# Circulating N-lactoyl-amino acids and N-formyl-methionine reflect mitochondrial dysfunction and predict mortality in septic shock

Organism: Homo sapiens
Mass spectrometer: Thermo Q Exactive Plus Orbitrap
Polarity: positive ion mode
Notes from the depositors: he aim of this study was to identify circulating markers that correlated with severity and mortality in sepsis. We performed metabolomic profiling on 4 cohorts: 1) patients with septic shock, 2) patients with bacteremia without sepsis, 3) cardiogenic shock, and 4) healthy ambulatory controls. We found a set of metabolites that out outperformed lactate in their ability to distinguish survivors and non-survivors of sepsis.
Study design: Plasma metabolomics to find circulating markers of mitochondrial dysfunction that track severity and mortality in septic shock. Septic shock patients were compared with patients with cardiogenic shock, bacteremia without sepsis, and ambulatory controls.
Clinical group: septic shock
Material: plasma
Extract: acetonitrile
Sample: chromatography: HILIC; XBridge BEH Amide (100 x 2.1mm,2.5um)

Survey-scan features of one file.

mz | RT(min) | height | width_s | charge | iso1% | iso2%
74.096 | 1.44 | 4.3e6 | 5 | - | - | -
185.115 | 1.44 | 1.5e6 | 3 | - | - | -
346.122 | 1.46 | 3.4e8 | 3 | 1 | 19 | 4
198.058 | 1.46 | 5.1e7 | 3 | 1 | 8 | 4
328.111 | 1.46 | 8.0e6 | 3 | - | - | -
151.099 | 1.46 | 5.5e6 | 3 | - | - | -
180.048 | 1.46 | 2.4e6 | 3 | - | - | -
168.102 | 1.46 | 2.3e6 | 3 | - | - | -
136.076 | 1.46 | 2.0e6 | 5 | - | - | -
834.600 | 1.48 | 1.8e7 | 6 | 1 | 47 | -
794.605 | 1.48 | 9.4e6 | 6 | 1 | 50 | 22
766.574 | 1.48 | 7.1e6 | 6 | 1 | 54 | -
832.584 | 1.48 | 6.9e6 | 5 | 1 | 54 | -
792.589 | 1.48 | 3.9e6 | 6 | 1 | 55 | -
818.605 | 1.48 | 1.7e6 | 5 | 1 | 47 | -
820.620 | 1.48 | 1.6e6 | 5 | 1 | 44 | -
790.574 | 1.48 | 1.2e6 | 5 | 1 | 38 | -
782.570 | 1.50 | 2.4e8 | 7 | 1 | 49 | -
810.600 | 1.50 | 7.6e7 | 8 | 1 | 48 | 17
806.569 | 1.50 | 6.8e7 | 6 | 1 | 51 | -
808.584 | 1.50 | 5.7e7 | 7 | 1 | 50 | -
780.554 | 1.50 | 1.5e7 | 7 | 1 | 47 | -
87.062 | 1.50 | 6.5e6 | 6 | - | - | -
768.589 | 1.50 | 6.0e6 | 7 | 1 | 52 | 20
90.065 | 1.50 | 3.8e6 | 6 | - | - | -
796.584 | 1.50 | 2.8e6 | 6 | 1 | 58 | 19
89.952 | 1.50 | 1.3e6 | 6 | - | - | -
256.015 | 1.52 | 9.3e7 | 7 | 1 | 9 | 63
86.950 | 1.52 | 1.4e7 | 7 | - | - | -
260.009 | 1.52 | 9.6e6 | 7 | 1 | 10 | -
87.174 | 1.52 | 2.5e6 | 8 | - | - | -
742.574 | 1.52 | 1.9e6 | 8 | 1 | 41 | -
257.012 | 1.52 | 1.2e6 | 7 | - | - | -
172.072 | 1.54 | 3.4e8 | 7 | 1 | 7 | 1
152.071 | 1.54 | 4.3e7 | 8 | 1 | 9 | -
128.045 | 1.54 | 1.4e7 | 7 | 1 | 4 | -
173.069 | 1.54 | 3.7e6 | 6 | - | - | -
87.398 | 1.54 | 2.0e6 | 5 | - | - | -
758.570 | 1.56 | 2.7e8 | 8 | 1 | 46 | -
84.284 | 1.56 | 1.6e7 | 6 | - | - | -
756.553 | 1.56 | 7.9e6 | 7 | 1 | 42 | -
84.395 | 1.56 | 7.3e6 | 7 | - | - | -
84.508 | 1.56 | 3.7e6 | 5 | - | - | -
772.585 | 1.56 | 2.6e6 | 8 | 1 | 54 | 25
768.553 | 1.56 | 1.7e6 | 9 | 1 | 43 | -
730.538 | 1.56 | 1.4e6 | 6 | 1 | 54 | -
744.589 | 1.56 | 1.2e6 | 10 | 1 | 44 | -
760.583 | 1.58 | 1.0e8 | 7 | 1 | 40 | 10
786.600 | 1.58 | 4.7e7 | 10 | 1 | 48 | 16
400.169 | 1.58 | 1.1e7 | 7 | 1 | 24 | 5
732.553 | 1.58 | 8.2e6 | 7 | 1 | 46 | -
184.073 | 1.58 | 2.5e6 | 15 | 1 | 7 | -
744.553 | 1.58 | 1.8e6 | 7 | 1 | 48 | -
746.605 | 1.58 | 1.3e6 | 8 | 1 | 39 | -
734.568 | 1.60 | 4.3e6 | 7 | 1 | 50 | 9
114.091 | 1.60 | 2.3e6 | 3 | 1 | 11 | -
84.282 | 1.60 | 2.0e6 | 6 | - | - | -
329.232 | 1.60 | 1.2e6 | 5 | - | - | -
188.067 | 1.62 | 7.1e7 | 6 | 1 | 6 | -
214.090 | 1.62 | 4.5e7 | 7 | 1 | 10 | 4
703.574 | 1.62 | 1.6e7 | 6 | 1 | 40 | 10
701.559 | 1.62 | 1.5e7 | 6 | 1 | 42 | -
403.361 | 1.62 | 1.4e7 | 5 | 1 | 23 | 3
151.099 | 1.62 | 1.0e7 | 6 | 1 | 9 | -
426.358 | 1.62 | 7.9e6 | 5 | - | - | -
362.117 | 1.62 | 6.6e6 | 6 | 1 | 18 | -
400.342 | 1.62 | 5.7e6 | 3 | - | - | -
675.543 | 1.62 | 4.4e6 | 5 | 1 | 39 | -
729.590 | 1.62 | 3.7e6 | 5 | 1 | 47 | 26
128.045 | 1.62 | 3.3e6 | 7 | - | - | -
207.149 | 1.62 | 3.0e6 | 5 | - | - | -
508.245 | 1.62 | 2.5e6 | 7 | 1 | 32 | -
811.664 | 1.62 | 2.2e6 | 6 | 1 | 46 | -
774.564 | 1.62 | 2.0e6 | 6 | 1 | 50 | -
398.326 | 1.62 | 1.9e6 | 3 | 1 | 27 | -
689.559 | 1.62 | 1.7e6 | 5 | 1 | 36 | -
381.367 | 1.64 | 1.9e7 | 6 | 1 | 22 | 3
114.091 | 1.64 | 4.3e6 | 6 | 1 | 6 | -
372.311 | 1.64 | 1.6e6 | 5 | 1 | 21 | -
370.295 | 1.66 | 5.1e6 | 6 | 1 | 22 | -
458.174 | 1.66 | 1.8e6 | 6 | 1 | 28 | -
583.255 | 1.66 | 1.8e6 | 6 | 1 | 34 | -
216.069 | 1.68 | 4.1e6 | 13 | 1 | 10 | -
299.139 | 1.68 | 1.8e6 | 6 | 1 | 19 | -
568.339 | 1.68 | 1.3e6 | 7 | 1 | 34 | -
524.371 | 1.69 | 3.9e7 | 6 | 1 | 28 | 5
522.356 | 1.69 | 3.5e7 | 5 | 1 | 29 | -
544.340 | 1.69 | 1.9e7 | 5 | 1 | 29 | -
368.279 | 1.69 | 3.7e6 | 5 | 1 | 22 | -
510.355 | 1.69 | 2.6e6 | 6 | 1 | 25 | -
546.356 | 1.69 | 2.2e6 | 6 | 1 | 30 | -
496.340 | 1.71 | 1.9e8 | 6 | 1 | 27 | 4
520.340 | 1.71 | 2.4e7 | 5 | 1 | 27 | -
344.279 | 1.71 | 2.7e6 | 5 | 1 | 25 | -
518.322 | 1.71 | 2.1e6 | 6 | 1 | 27 | -
526.293 | 1.71 | 2.0e6 | 5 | 1 | 35 | -
991.672 | 1.71 | 1.8e6 | 4 | 1 | 44 | -
502.293 | 1.73 | 2.8e6 | 6 | 1 | 29 | -
342.264 | 1.73 | 2.5e6 | 6 | 1 | 22 | 3
494.324 | 1.73 | 2.5e6 | 6 | 1 | 26 | -
